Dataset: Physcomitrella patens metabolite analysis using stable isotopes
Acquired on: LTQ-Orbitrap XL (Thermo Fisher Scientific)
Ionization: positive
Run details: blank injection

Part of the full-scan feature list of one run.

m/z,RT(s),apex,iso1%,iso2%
152.017,1189,4.7e3,-,-
444.244,1191,6.2e3,-,-
480.158,1191,3.1e3,-,-
196.085,1199,1.1e4,-,-
187.960,1199,7.4e3,-,-
225.987,1199,3.6e3,-,-
536.328,1202,5.6e3,-,-
195.091,1204,1.0e4,-,-
280.175,1204,5.0e3,-,-
182.982,1204,3.4e3,-,-
474.291,1207,1.9e4,-,-
227.150,1207,1.4e4,-,-
152.017,1215,4.7e3,-,-
862.269,1215,4.1e3,48,-
210.170,1222,1.1e4,-,-
152.017,1222,7.1e3,-,-
295.267,1222,4.9e3,-,-
260.149,1222,4.5e3,-,-
320.030,1225,5.5e3,-,-
143.039,1225,5.0e3,-,-
203.175,1225,3.9e3,-,-
406.924,1227,1.1e4,23,-
338.254,1227,5.2e3,-,-
580.354,1227,3.6e3,-,-
578.312,1230,4.4e3,-,-
176.972,1230,4.3e3,-,-
786.253,1230,3.8e3,-,-
197.092,1233,4.0e3,-,-
200.991,1233,3.6e3,-,-
241.002,1235,5.5e3,-,-
110.522,1235,5.1e3,-,-
130.522,1235,3.5e3,-,-
142.961,1238,3.8e3,-,-
219.149,1238,3.7e3,-,-
578.353,1240,3.8e3,-,-
304.212,1243,1.3e4,19,-
156.966,1243,8.5e3,-,-
331.321,1243,4.0e3,-,-
241.143,1243,3.4e3,-,-
503.306,1245,1.7e4,-,-
110.522,1251,4.2e3,-,-
300.217,1251,3.9e3,-,-
302.160,1253,3.8e3,-,-
200.979,1256,3.6e3,-,-
416.228,1259,7.7e3,-,-
308.996,1259,5.6e3,-,-
161.469,1259,3.6e3,-,-
232.154,1261,8.2e3,-,-
200.978,1264,3.5e3,-,-
562.343,1266,1.4e4,-,-
195.083,1266,7.7e3,-,-
152.017,1266,4.9e3,-,-
159.965,1266,4.3e3,-,-
759.222,1266,3.2e3,-,-
151.035,1266,3.1e3,-,-
547.332,1269,1.5e4,-,-
324.201,1269,3.2e3,-,-
265.104,1272,1.3e4,-,-
372.223,1272,6.2e3,-,-
150.048,1272,3.8e3,-,-
262.201,1274,3.4e3,-,-
171.993,1274,3.2e3,-,-
195.082,1279,6.0e3,-,-
237.169,1282,4.2e3,-,-
152.017,1285,6.0e3,-,-
129.127,1285,4.3e3,-,-
320.207,1287,1.2e4,-,-
906.260,1287,4.8e3,-,-
110.521,1287,3.8e3,-,-
377.970,1287,3.6e3,-,-
213.983,1290,7.3e3,-,-
300.024,1290,4.8e3,-,-
404.264,1290,3.5e3,-,-
578.338,1292,1.8e4,-,-
303.020,1292,7.3e3,-,-
200.978,1292,3.1e3,-,-
636.416,1295,1.6e4,-,-
283.024,1295,1.3e4,-,-
183.101,1295,7.5e3,-,-
302.160,1295,5.6e3,-,-
282.227,1295,4.7e3,-,-
230.138,1295,4.7e3,-,-
201.112,1295,3.6e3,-,-
234.133,1297,5.0e3,-,-
384.020,1297,3.4e3,-,-
157.086,1297,3.1e3,-,-
142.962,1300,3.4e3,-,-
304.212,1303,1.7e4,-,-
320.243,1303,3.3e3,-,-
358.061,1308,7.2e3,-,-
416.249,1308,6.0e3,-,-
195.078,1308,4.7e3,-,-
388.012,1311,6.3e3,-,-
578.469,1311,4.0e3,-,-
578.418,1311,3.8e3,-,-
578.488,1311,3.5e3,-,-
622.364,1316,6.1e3,-,-
245.138,1316,4.9e3,-,-
578.389,1316,3.6e3,-,-
578.459,1316,3.2e3,-,-
